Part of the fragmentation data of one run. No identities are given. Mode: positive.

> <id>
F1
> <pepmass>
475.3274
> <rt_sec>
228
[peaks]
115.0453: 96
179.0639: 100
184.9409: 113
196.9572: 106
247.0742: 94
274.9670: 138
277.9484: 144
280.8925: 175
288.8836: 85
297.9066: 90
304.8927: 90
304.9518: 94
313.2010: 108
314.0264: 92
321.0231: 111
322.0437: 108
325.1010: 102
331.2065: 134
365.9840: 121
384.8696: 88
386.9456: 121
402.9669: 94
417.3879: 125
436.9118: 138
437.9774: 117
443.1027: 129
457.3116: 90
475.3216: 999

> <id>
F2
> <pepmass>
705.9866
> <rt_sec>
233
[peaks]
252.9306: 146
268.9481: 131
276.9408: 124
286.0359: 120
362.0883: 137
365.1319: 148
373.9625: 109
401.0797: 137
421.9053: 94
430.4508: 115
435.8851: 107
451.2039: 137
478.4340: 144
491.8956: 91
497.7525: 102
520.0054: 98
537.8690: 104
543.8442: 126
550.0624: 146
580.4171: 96
582.0004: 104
613.3256: 98
615.7282: 111
617.9178: 94
619.6506: 141
644.0118: 999
645.0079: 115
705.9816: 159

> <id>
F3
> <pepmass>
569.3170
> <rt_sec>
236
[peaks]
167.9427: 35
189.0750: 50
279.1177: 46
294.9943: 38
301.0858: 38
309.1891: 35
315.0749: 34
317.2618: 36
323.1485: 43
326.9410: 42
353.9660: 54
356.9602: 54
359.9595: 46
373.0001: 30
410.2629: 35
447.9632: 38
456.4909: 58
459.1225: 36
462.4932: 50
466.9292: 34
481.3114: 30
490.0172: 35
493.9105: 42
508.8698: 30
548.4533: 51
561.2603: 30
567.3589: 30
569.3120: 999

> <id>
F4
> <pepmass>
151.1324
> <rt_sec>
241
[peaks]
106.0619: 44
107.0665: 54
108.0779: 31
115.0582: 41
116.9616: 32
119.0674: 41
120.0806: 138
121.0890: 49
122.0963: 23
130.9599: 41
132.0018: 67
134.0971: 355
135.1043: 999
136.1063: 135
136.8761: 31
143.0705: 29
149.0738: 31
151.1312: 214

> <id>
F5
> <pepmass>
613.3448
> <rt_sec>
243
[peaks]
179.9492: 104
256.8131: 93
271.9099: 104
281.1362: 68
283.1251: 76
285.2791: 73
297.1241: 63
297.2373: 87
312.0547: 71
320.9769: 63
323.8607: 70
332.9634: 99
345.1217: 84
388.9449: 74
393.8941: 71
395.9824: 76
401.9211: 73
419.2971: 71
464.4553: 79
472.4758: 77
480.0982: 63
485.7618: 74
486.5341: 73
525.1096: 63
549.3856: 73
569.5129: 63
602.2861: 97
613.3395: 999

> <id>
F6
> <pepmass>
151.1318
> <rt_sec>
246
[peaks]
91.0531: 37
107.0726: 32
108.0820: 43
109.0088: 22
110.0043: 35
110.0941: 47
110.9750: 46
119.0674: 45
120.0798: 173
122.0677: 45
122.0962: 31
123.1033: 52
132.0759: 37
133.0015: 36
133.0841: 47
134.0956: 284
135.1036: 999
136.0321: 30
136.1078: 116
136.9575: 26
136.9738: 33
136.9995: 29
137.1113: 29
148.1107: 87
148.9912: 42
151.1299: 218

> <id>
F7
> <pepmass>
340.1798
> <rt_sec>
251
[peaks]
135.0058: 97
147.9557: 99
158.9894: 139
161.0664: 105
173.0802: 107
180.1255: 119
186.9193: 99
194.0079: 135
196.1175: 137
197.0411: 151
218.9150: 121
229.0350: 131
239.0451: 113
239.2267: 119
242.9812: 145
265.0134: 81
269.9706: 119
272.0346: 97
278.9615: 133
295.1823: 93
298.9451: 81
301.0616: 81
303.8963: 107
319.1291: 107
337.6682: 87
338.1116: 135
338.2721: 127
340.1766: 999

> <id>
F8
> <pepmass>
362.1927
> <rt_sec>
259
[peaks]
117.0499: 79
121.0014: 111
126.1313: 109
134.9572: 83
135.0035: 126
170.9971: 111
180.0480: 85
188.9409: 119
193.9912: 106
207.9719: 107
217.0111: 102
217.0932: 96
224.9512: 102
225.9912: 147
245.1919: 98
267.0064: 122
281.9844: 79
288.0489: 122
299.0827: 96
301.1064: 109
321.0126: 100
322.0046: 124
323.2122: 100
347.0136: 87
351.0178: 104
354.9513: 90
360.1822: 92
362.1911: 999

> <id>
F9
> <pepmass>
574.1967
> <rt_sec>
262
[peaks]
257.0844: 122
264.0360: 112
283.0215: 114
317.1024: 92
319.1151: 132
409.9044: 106
410.9930: 108
459.1184: 100
461.0051: 155
462.1596: 92
473.7617: 114
487.0701: 126
488.1776: 114
495.5396: 94
501.9308: 96
514.2220: 106
523.2177: 114
523.7233: 155
524.7270: 102
525.1237: 102
530.6472: 110
535.2186: 120
541.1652: 94
547.0096: 114
547.3401: 98
571.1721: 112
571.6763: 201
574.1957: 999

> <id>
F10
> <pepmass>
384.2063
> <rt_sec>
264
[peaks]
116.9315: 78
133.0842: 77
166.0883: 90
174.9784: 108
200.9124: 109
204.8582: 108
229.9727: 78
232.1327: 108
279.1011: 68
282.9444: 72
290.9543: 74
295.1974: 74
298.0649: 71
304.1427: 84
313.1971: 124
313.9491: 75
319.1150: 80
330.9186: 83
331.1576: 105
342.2072: 86
343.1725: 86
348.0599: 75
359.8462: 71
361.2482: 74
362.0543: 90
373.2039: 81
381.6945: 98
384.2008: 999

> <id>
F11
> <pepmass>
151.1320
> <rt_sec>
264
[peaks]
50.9077: 60
91.0569: 48
106.0639: 53
107.0768: 61
109.0837: 50
120.0779: 110
121.0430: 31
123.0923: 41
128.9837: 30
131.9995: 97
132.0165: 46
132.9970: 37
134.0087: 46
134.0972: 454
135.1040: 999
136.1086: 204
138.0872: 61
147.0735: 57
151.1308: 98

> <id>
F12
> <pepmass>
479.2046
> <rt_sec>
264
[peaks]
197.9501: 311
203.1045: 341
233.0736: 304
271.9690: 329
272.0150: 335
275.0893: 304
281.1296: 256
314.9513: 256
327.1570: 426
387.1338: 262
387.2435: 347
392.1937: 341
405.1875: 292
415.9948: 262
416.1085: 280
423.7633: 414
428.2294: 999
428.4287: 353
429.7286: 298
430.4756: 420
437.0868: 292
440.2129: 353
447.5294: 353
464.2668: 323
476.1883: 500
476.6774: 481
476.7248: 335
477.1812: 420

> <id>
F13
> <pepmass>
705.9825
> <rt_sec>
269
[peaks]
205.9251: 101
275.0103: 94
335.2155: 92
351.0331: 141
367.1085: 137
413.0291: 135
437.2161: 109
446.8269: 141
455.9174: 159
459.6560: 84
482.0586: 86
498.4414: 144
514.2329: 111
514.9083: 124
538.9038: 90
562.9404: 86
567.1840: 111
595.4343: 107
602.0181: 99
603.0049: 81
615.0573: 84
622.0283: 114
627.6028: 90
644.0096: 999
645.0157: 300
646.0069: 298
646.0411: 126
688.9617: 118

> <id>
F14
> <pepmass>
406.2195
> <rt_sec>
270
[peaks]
111.0400: 61
130.9980: 66
166.0858: 59
168.9733: 57
176.9796: 54
181.9195: 56
216.9350: 69
230.9910: 69
232.1297: 82
233.0632: 54
239.0852: 53
258.9193: 51
266.9479: 55
277.8889: 80
289.1274: 53
299.2102: 61
310.0156: 56
338.9679: 60
345.1145: 62
359.1180: 57
377.4528: 77
381.7062: 71
382.9203: 65
395.7292: 76
396.8424: 52
403.2790: 52
403.7031: 97
406.2154: 999

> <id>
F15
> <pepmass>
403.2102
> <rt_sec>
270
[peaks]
109.0962: 700
131.0063: 856
145.0124: 740
166.0934: 843
169.0923: 726
174.0740: 778
174.9890: 740
175.0258: 688
188.1073: 752
197.0775: 817
230.9502: 726
236.9635: 999
241.0772: 856
249.8982: 688
309.0212: 700
310.9168: 804
331.2155: 714
331.9440: 766
335.9298: 688
352.1001: 688
357.9950: 934
367.9890: 778
373.2116: 908
377.9995: 817
378.9923: 908
381.1970: 804
382.0215: 778
403.2057: 700

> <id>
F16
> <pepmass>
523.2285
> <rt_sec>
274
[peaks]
142.9396: 118
163.0705: 122
168.9759: 111
189.0421: 131
232.0022: 135
260.9727: 109
269.7156: 99
278.1045: 109
292.9673: 111
296.0205: 120
311.1554: 129
337.9353: 122
411.0331: 111
416.7744: 101
440.0208: 129
441.3242: 114
443.4716: 124
443.9914: 139
463.7480: 101
464.2410: 131
472.2558: 257
472.7517: 154
478.4862: 105
482.0669: 122
489.6955: 139
520.2229: 131
520.7078: 116
523.2283: 999

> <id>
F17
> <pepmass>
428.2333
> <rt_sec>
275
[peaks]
100.9677: 77
101.9400: 100
134.9526: 74
173.0828: 113
176.0699: 108
181.0829: 77
183.0674: 105
187.0063: 76
188.1020: 130
189.0366: 120
191.1769: 100
192.9587: 89
224.0328: 74
264.0844: 77
295.1514: 79
295.1925: 72
305.9954: 76
317.0845: 79
346.0763: 115
378.8497: 118
381.1891: 79
385.7761: 98
404.8870: 113
405.3958: 108
409.1751: 89
417.7541: 81
425.4034: 117
428.2288: 999

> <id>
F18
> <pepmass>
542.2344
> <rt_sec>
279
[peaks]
131.0076: 346
189.0393: 307
207.1375: 278
233.0629: 249
249.0085: 307
276.9871: 317
301.0891: 322
301.9703: 244
348.1748: 336
354.0969: 351
358.9443: 312
377.9360: 322
392.1856: 229
393.1873: 234
445.9728: 214
453.1843: 214
465.9146: 273
473.5794: 288
476.0209: 263
478.1509: 288
493.2957: 219
494.2627: 999
494.3703: 268
494.7711: 263
495.6987: 273
510.0060: 346
518.9891: 234
540.5121: 312

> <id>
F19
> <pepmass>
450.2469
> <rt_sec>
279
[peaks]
149.0155: 91
166.0831: 90
188.1074: 123
201.0308: 85
210.1146: 99
232.1235: 85
248.0046: 84
266.9868: 67
272.3399: 109
276.1531: 76
284.0199: 67
292.9026: 67
299.8920: 70
302.9603: 81
322.9588: 91
337.1747: 78
341.2344: 85
343.2350: 90
360.0840: 114
377.0119: 82
381.1813: 85
427.0140: 76
439.2419: 141
439.7619: 75
440.2587: 79
447.2262: 90
448.2537: 75
450.2411: 999

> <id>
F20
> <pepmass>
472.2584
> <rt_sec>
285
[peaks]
135.0036: 70
144.0745: 96
184.1084: 65
197.1194: 68
216.9203: 71
244.0031: 77
265.1464: 66
277.8425: 64
280.1195: 79
282.2486: 79
288.9684: 65
304.9277: 88
307.1071: 74
311.0327: 85
336.9520: 71
342.9882: 66
390.4222: 66
392.9982: 71
408.1816: 64
417.2379: 79
432.9858: 70
447.2223: 80
461.2596: 78
461.7531: 75
469.2468: 87
469.7762: 69
469.9919: 66
472.2550: 999

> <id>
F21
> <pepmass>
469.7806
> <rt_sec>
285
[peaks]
131.0032: 375
159.1024: 546
178.1119: 351
187.9329: 375
188.0993: 445
210.1157: 523
238.9744: 515
250.9249: 476
254.1380: 460
276.9906: 999
291.9566: 359
303.1094: 367
313.2161: 375
322.3405: 601
341.2361: 500
362.4294: 375
388.2350: 382
392.9904: 359
404.9994: 453
425.8964: 453
440.5095: 468
444.8643: 382
447.2180: 437
447.4790: 562
461.2700: 476
461.7531: 445
465.3782: 390
469.7772: 468

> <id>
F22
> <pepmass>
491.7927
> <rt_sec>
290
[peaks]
133.0888: 597
144.0744: 694
197.0970: 743
210.1171: 768
225.1185: 633
251.9978: 731
254.1380: 707
259.9385: 548
276.1598: 743
278.9748: 573
285.9417: 999
352.4325: 621
362.0164: 548
376.9502: 743
383.9256: 707
399.0060: 597
399.1292: 548
401.0957: 780
402.1566: 573
415.9460: 573
417.0955: 780
441.2616: 646
448.3971: 548
454.0577: 536
459.1949: 658
483.2606: 829
483.7770: 804
491.7879: 561

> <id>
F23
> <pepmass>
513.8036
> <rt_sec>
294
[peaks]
107.9662: 766
144.0775: 725
177.1120: 999
210.1127: 766
232.1175: 931
249.1216: 739
262.3280: 753
282.0680: 698
299.1034: 671
301.1203: 698
304.1149: 807
339.7157: 985
352.0926: 739
361.9937: 657
386.0772: 657
397.1794: 725
408.1011: 999
435.1998: 931
462.0096: 862
470.8940: 684
471.9915: 657
472.3418: 671
474.9969: 848
483.2708: 780
505.2841: 766
505.8065: 848
511.3194: 753
512.2739: 725

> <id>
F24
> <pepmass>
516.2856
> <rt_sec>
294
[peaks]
149.0083: 140
156.1392: 85
198.0762: 90
210.0378: 100
232.1297: 130
253.1555: 100
254.1444: 108
265.9994: 134
271.0902: 96
273.7081: 87
280.1595: 90
283.0918: 122
309.1647: 96
316.1003: 87
329.2338: 228
332.1689: 106
363.4493: 100
381.1271: 94
385.0106: 90
419.6846: 132
492.2093: 108
505.2758: 110
510.2716: 136
513.2635: 124
513.7678: 92
514.2663: 155
514.3031: 106
516.2825: 999

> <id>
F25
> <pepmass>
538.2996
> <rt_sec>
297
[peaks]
130.0459: 63
140.1434: 49
144.0793: 60
150.9630: 52
179.0028: 54
201.0196: 52
224.1610: 55
232.1357: 51
235.9109: 65
257.1099: 54
277.0370: 56
309.1997: 58
330.9693: 60
335.0368: 47
355.9195: 54
372.8388: 54
406.9682: 68
407.9525: 55
410.9244: 56
483.4752: 61
484.5347: 56
527.3149: 47
535.2599: 81
535.7813: 90
535.8257: 65
536.2918: 47
536.3268: 55
538.2932: 999

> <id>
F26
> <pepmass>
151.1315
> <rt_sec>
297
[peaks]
78.0075: 52
90.9810: 60
93.0627: 51
104.0060: 38
104.0506: 36
105.0702: 56
106.0086: 45
109.0089: 46
119.0727: 42
120.0379: 64
120.0807: 140
120.9796: 51
121.0847: 45
122.0999: 84
123.0658: 35
128.0231: 59
128.9792: 49
130.9644: 38
132.0025: 53
133.0911: 61
134.0111: 66
134.0954: 471
134.9434: 46
135.1045: 999
136.1063: 183
139.0101: 42
149.0253: 41
151.1313: 203

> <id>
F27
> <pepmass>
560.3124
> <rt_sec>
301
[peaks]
116.0552: 143
139.1393: 134
140.1425: 407
141.1442: 128
160.1132: 117
167.9951: 150
243.9211: 180
247.9197: 112
259.0635: 121
315.0256: 110
322.1299: 112
350.0865: 189
351.0964: 180
352.0888: 178
390.8930: 293
392.8938: 145
396.9040: 227
410.9063: 158
412.2771: 136
412.9158: 160
418.8779: 137
430.1528: 259
432.1414: 356
447.9971: 112
529.6942: 115
557.8093: 174
558.7316: 121
560.3079: 999

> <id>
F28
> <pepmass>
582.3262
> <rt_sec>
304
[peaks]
133.0876: 90
149.0617: 87
166.0934: 103
188.1048: 106
199.1223: 85
257.0078: 90
265.1301: 85
267.9699: 92
276.1301: 81
277.9884: 73
298.1714: 75
303.1059: 89
313.9773: 75
323.9719: 113
345.1071: 81
350.9881: 75
413.9839: 81
422.4615: 96
439.0195: 84
441.0192: 92
441.9559: 75
442.0856: 103
466.4649: 93
489.8939: 84
512.9634: 85
579.8441: 90
580.3425: 101
582.3175: 999

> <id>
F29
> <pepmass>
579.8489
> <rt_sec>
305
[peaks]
176.0224: 601
177.1226: 817
200.9970: 559
205.9392: 559
228.1024: 569
254.1412: 612
281.1363: 548
333.2832: 591
340.0276: 548
351.1895: 548
364.8240: 677
375.9154: 719
385.1980: 677
415.0739: 666
416.9411: 806
418.9428: 548
441.8011: 655
447.2011: 548
488.1423: 666
488.5161: 537
511.7291: 580
516.9376: 623
531.2937: 730
537.7860: 752
548.9848: 569
554.3369: 999
571.8332: 913
577.7879: 655

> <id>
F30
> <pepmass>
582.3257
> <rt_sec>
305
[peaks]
267.9797: 94
307.9760: 96
319.1861: 80
334.9238: 128
348.2605: 139
370.8355: 84
385.1823: 108
413.9880: 71
416.0638: 116
421.1209: 90
421.1658: 100
425.0507: 75
438.0318: 75
470.2033: 63
481.0276: 98
488.9121: 96
494.9814: 67
510.8291: 75
515.0164: 75
522.6000: 122
534.9146: 75
571.3431: 92
579.7270: 128
579.8085: 90
579.8468: 98
580.3384: 135
580.7481: 90
582.3204: 999

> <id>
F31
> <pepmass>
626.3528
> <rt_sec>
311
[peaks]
133.0819: 55
207.9749: 61
292.0043: 53
311.1380: 51
318.9800: 50
389.0276: 58
413.2621: 52
414.0610: 57
452.9052: 56
456.9879: 119
458.9478: 56
464.1212: 50
503.0103: 54
535.9924: 53
541.0032: 88
545.6560: 51
552.1230: 66
555.4998: 64
559.0145: 56
563.0725: 50
622.0203: 77
622.0340: 65
623.0320: 999
623.3709: 51
624.0281: 466
624.2269: 52
624.3711: 77
626.3449: 330

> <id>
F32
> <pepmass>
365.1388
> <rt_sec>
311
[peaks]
135.0013: 104
161.0994: 129
181.0831: 93
209.0871: 129
211.1411: 77
219.0830: 104
219.9470: 118
220.9664: 87
222.0149: 93
227.9131: 106
228.9057: 112
229.9607: 141
232.1631: 124
252.8833: 73
260.9600: 97
272.0052: 91
288.9144: 108
289.1072: 108
304.9695: 168
306.0199: 68
311.0151: 73
320.9843: 77
321.1198: 91
323.2292: 118
341.2325: 85
351.9695: 95
359.2614: 143
365.1351: 999

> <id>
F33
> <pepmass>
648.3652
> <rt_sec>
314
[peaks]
148.8965: 100
150.9752: 100
203.0648: 100
320.9735: 98
328.9702: 109
337.1091: 128
352.9297: 100
390.9730: 107
409.9648: 113
424.8990: 132
434.4779: 128
438.9404: 132
467.9534: 113
478.0207: 128
481.9579: 147
555.9078: 128
622.0279: 113
625.2416: 100
636.9907: 109
644.0158: 120
645.0100: 205
645.8789: 143
645.9475: 158
646.0217: 139
646.3776: 263
646.7925: 135
646.8431: 124
648.3595: 999

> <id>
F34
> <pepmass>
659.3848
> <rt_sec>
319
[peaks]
167.0284: 871
262.9957: 514
293.2945: 571
322.2762: 671
333.1670: 685
339.9836: 514
345.1034: 585
366.1442: 699
374.9977: 928
377.9594: 628
439.2573: 999
461.7659: 742
462.9813: 571
468.3366: 614
469.4786: 757
481.2503: 785
512.4001: 671
526.0269: 599
535.9830: 956
545.0331: 500
548.1039: 799
551.0851: 728
564.9535: 514
583.8120: 714
621.3263: 928
623.2029: 514
635.9261: 671
656.3530: 970

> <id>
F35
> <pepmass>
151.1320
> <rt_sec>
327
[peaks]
91.0563: 57
105.0722: 53
107.0727: 48
110.0378: 29
110.9751: 81
118.0687: 40
119.0002: 37
120.0271: 39
120.0824: 97
121.0935: 56
123.0107: 55
123.0902: 56
128.0204: 45
130.9645: 39
132.0033: 100
134.0969: 569
134.9389: 24
135.0244: 36
135.1039: 999
136.1072: 245
136.1460: 29
136.1718: 33
137.0275: 38
146.9867: 37
151.1302: 144

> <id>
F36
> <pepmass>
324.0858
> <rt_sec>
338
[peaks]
114.0543: 277
136.0183: 86
157.0968: 999
158.1024: 133
164.1933: 64
182.0888: 110
193.2160: 49
194.0061: 127
210.8925: 129
221.0730: 112
237.0177: 449
238.0156: 116
239.0124: 97
247.0842: 150
247.2375: 84
256.2618: 99
259.0250: 150
267.2667: 71
279.9930: 120
285.2755: 174
285.9823: 97
287.7857: 62
295.1927: 64
305.2372: 69
322.1727: 112
322.2728: 103

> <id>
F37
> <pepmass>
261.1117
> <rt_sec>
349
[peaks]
84.9601: 73
102.9654: 76
130.9987: 73
136.1158: 70
151.0144: 90
160.0679: 99
168.9449: 87
175.9117: 82
186.0850: 70
197.9754: 90
202.0452: 105
203.0621: 64
204.1127: 66
213.0105: 101
221.0333: 69
227.9883: 67
229.0473: 50
232.0934: 69
236.9759: 46
237.9450: 43
238.9438: 56
241.1021: 55
259.1147: 72
259.1453: 79
261.1101: 999

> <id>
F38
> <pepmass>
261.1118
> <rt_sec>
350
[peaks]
97.9531: 97
116.0016: 61
131.0025: 72
131.9731: 72
139.8845: 70
140.9883: 62
168.9269: 72
170.9089: 48
172.9443: 64
179.9975: 101
195.9979: 98
197.9727: 54
205.8652: 45
213.9090: 68
214.0837: 76
216.0537: 80
218.9330: 45
219.1126: 55
220.1065: 64
223.0489: 88
235.9814: 79
236.9423: 68
237.0281: 47
237.9052: 69
243.0219: 56
249.9456: 56
259.0860: 55
261.1101: 999

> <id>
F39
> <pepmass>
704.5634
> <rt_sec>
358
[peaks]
177.0618: 117
184.0734: 85
207.7885: 121
222.9382: 121
256.1249: 85
277.0901: 115
283.2896: 117
289.9302: 89
293.9324: 117
321.1984: 154
326.9629: 95
390.9929: 93
405.1318: 85
428.4592: 164
474.0306: 113
474.9670: 123
483.9701: 146
497.9973: 95
505.9082: 117
515.5363: 91
524.5358: 107
530.8538: 111
563.5373: 220
579.9622: 111
592.1949: 87
593.4790: 101
629.3641: 101
644.0059: 999

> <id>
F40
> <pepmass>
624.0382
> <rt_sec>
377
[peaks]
245.9357: 11
274.9312: 12
288.9917: 12
289.9406: 14
291.9373: 15
309.9504: 14
329.9560: 11
331.9538: 20
333.9459: 16
351.9604: 20
354.9469: 13
373.9629: 14
393.9707: 46
395.9642: 14
413.9761: 41
414.9814: 11
415.9692: 28
433.9888: 10
455.9890: 55
457.9788: 12
475.9943: 36
477.9885: 54
478.9975: 17
540.0051: 128
541.0076: 13
558.0161: 65
622.0289: 999
624.0346: 24

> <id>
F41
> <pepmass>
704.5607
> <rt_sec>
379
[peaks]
273.0009: 162
334.9460: 99
352.9262: 108
353.9888: 123
363.0361: 99
374.9942: 132
383.2011: 105
391.9144: 97
411.1466: 103
470.0355: 148
477.8906: 123
489.9560: 128
494.9067: 123
521.3683: 105
530.9548: 103
561.9967: 117
563.5399: 189
564.5208: 204
568.3745: 153
606.8622: 99
618.1462: 99
620.4095: 103
622.9749: 112
638.9667: 97
644.0131: 999
645.0208: 144
645.0707: 108
655.3394: 99

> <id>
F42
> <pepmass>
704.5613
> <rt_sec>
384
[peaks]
139.0056: 137
184.0735: 130
228.0755: 133
248.9837: 119
278.8754: 110
300.8962: 133
308.2838: 153
351.9735: 158
356.9192: 108
394.9579: 153
415.2527: 106
426.9365: 135
430.9304: 133
440.9778: 128
513.4328: 153
524.9507: 112
533.9536: 126
547.9366: 115
559.9886: 142
563.5326: 162
564.5321: 112
575.6426: 115
622.0165: 126
644.0103: 999
645.0052: 185
646.0189: 117
701.3821: 108
704.5590: 112

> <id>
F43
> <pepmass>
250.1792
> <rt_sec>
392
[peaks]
112.0237: 119
123.1167: 133
140.9221: 173
155.1114: 92
170.0072: 117
188.0285: 128
188.9520: 81
194.9350: 110
196.0926: 92
207.9693: 140
212.1081: 63
214.9202: 119
219.1715: 140
221.0316: 133
225.0858: 101
226.9798: 155
230.0453: 108
233.1376: 72
235.0895: 79
239.9416: 135
241.0032: 52
250.1780: 999

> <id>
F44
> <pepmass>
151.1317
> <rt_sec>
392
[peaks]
93.0658: 27
98.9800: 35
105.0519: 39
106.0650: 34
107.0670: 36
108.0801: 24
110.0086: 29
116.0574: 41
117.0565: 26
120.0803: 183
121.0891: 23
122.0128: 35
122.0986: 27
123.0681: 33
123.0990: 39
128.9860: 43
132.0028: 34
134.0967: 248
135.1038: 999
136.0555: 41
136.1056: 120
148.1139: 44
149.1177: 32
151.1293: 268

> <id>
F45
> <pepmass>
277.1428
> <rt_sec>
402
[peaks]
98.9701: 107
131.0056: 105
134.0964: 80
145.9848: 115
149.1056: 135
149.9354: 109
165.0488: 100
171.0338: 92
177.0089: 102
178.0802: 129
186.9167: 94
189.0423: 117
201.0481: 90
212.9400: 141
218.9742: 90
219.1156: 121
230.0041: 123
230.9609: 90
233.9831: 76
237.0571: 167
243.1056: 137
246.9967: 157
248.9397: 88
252.0644: 113
258.0363: 115
264.9619: 107
275.1664: 117
277.1403: 999

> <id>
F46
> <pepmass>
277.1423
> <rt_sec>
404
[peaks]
131.0010: 89
145.0341: 93
163.0300: 91
167.0954: 77
167.9712: 106
168.9554: 81
171.0416: 79
173.9534: 64
175.9830: 115
185.0387: 89
194.9295: 54
201.0465: 76
205.0066: 89
208.1100: 83
209.0786: 94
209.9716: 121
215.0632: 84
216.9850: 131
221.1530: 71
224.0063: 57
241.1114: 77
247.0937: 81
256.0581: 61
256.0804: 71
257.2442: 69
266.0710: 62
277.1393: 999

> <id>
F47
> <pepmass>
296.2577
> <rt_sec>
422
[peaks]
107.0851: 111
111.0817: 118
123.0813: 113
131.0064: 125
135.1178: 283
147.1194: 93
163.9129: 91
164.9132: 89
171.1378: 98
179.1786: 96
184.9925: 127
204.9381: 149
214.9114: 113
216.1414: 129
217.1901: 109
219.2068: 142
220.9694: 91
233.0008: 118
237.1077: 113
239.9200: 96
240.8642: 107
243.2142: 100
247.2413: 96
253.0922: 118
257.2466: 318
258.2601: 162
265.2502: 134
296.2552: 999

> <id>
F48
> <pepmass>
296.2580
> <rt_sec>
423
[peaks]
135.0406: 64
139.1158: 69
144.9861: 82
149.1299: 151
151.1514: 99
162.9665: 74
165.0922: 105
167.1468: 107
169.9527: 64
185.9005: 83
195.1184: 83
195.1685: 63
202.9487: 101
209.1390: 64
215.9104: 64
230.9699: 66
240.1482: 80
242.9815: 108
252.1718: 88
254.9542: 68
257.2448: 155
258.2505: 91
265.0655: 86
267.9734: 74
271.0904: 112
277.1067: 82
283.1489: 69
296.2551: 999

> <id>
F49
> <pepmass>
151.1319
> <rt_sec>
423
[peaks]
94.0668: 41
99.9545: 22
103.0511: 34
104.0608: 28
106.0660: 32
107.0770: 34
109.0567: 33
114.0380: 34
120.0511: 26
120.0821: 84
120.1034: 31
121.0849: 28
122.1008: 22
122.9864: 32
124.0104: 31
129.0610: 32
132.0045: 24
132.9167: 21
134.0968: 323
135.0267: 22
135.1044: 999
136.1083: 102
138.0222: 42
147.0012: 30
147.0278: 25
148.0866: 20
148.1109: 16
151.1297: 233

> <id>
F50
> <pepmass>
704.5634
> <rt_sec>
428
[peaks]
158.9721: 107
309.9248: 113
336.1600: 90
388.9219: 103
413.9479: 122
419.2285: 128
440.3011: 99
451.8938: 111
467.9452: 139
499.9579: 86
521.8820: 94
540.1337: 94
545.9167: 97
556.9598: 90
564.5351: 92
565.5363: 99
566.7245: 82
569.1006: 92
593.9446: 86
615.1316: 90
618.1412: 115
622.0017: 92
642.8915: 130
644.0106: 999
648.2363: 80
652.7385: 115
663.1625: 82
704.5533: 118

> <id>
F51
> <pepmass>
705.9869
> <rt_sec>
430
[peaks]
134.9413: 104
166.0834: 122
177.1095: 110
192.1443: 104
240.8767: 102
303.0092: 110
308.2908: 120
333.9743: 148
349.0189: 106
350.0347: 116
389.3027: 146
392.1075: 120
424.0055: 112
449.9879: 128
479.9158: 102
520.9822: 108
522.9310: 132
561.5251: 108
563.5485: 128
568.8633: 98
612.0062: 166
621.5750: 114
622.0167: 160
624.9785: 118
644.0125: 999
645.0052: 108
657.0370: 102
703.9989: 199

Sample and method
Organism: Streptococcus mutans
MS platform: maXis
Material: biofilm extract
Data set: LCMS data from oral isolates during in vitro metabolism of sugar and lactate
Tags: oral bacteria
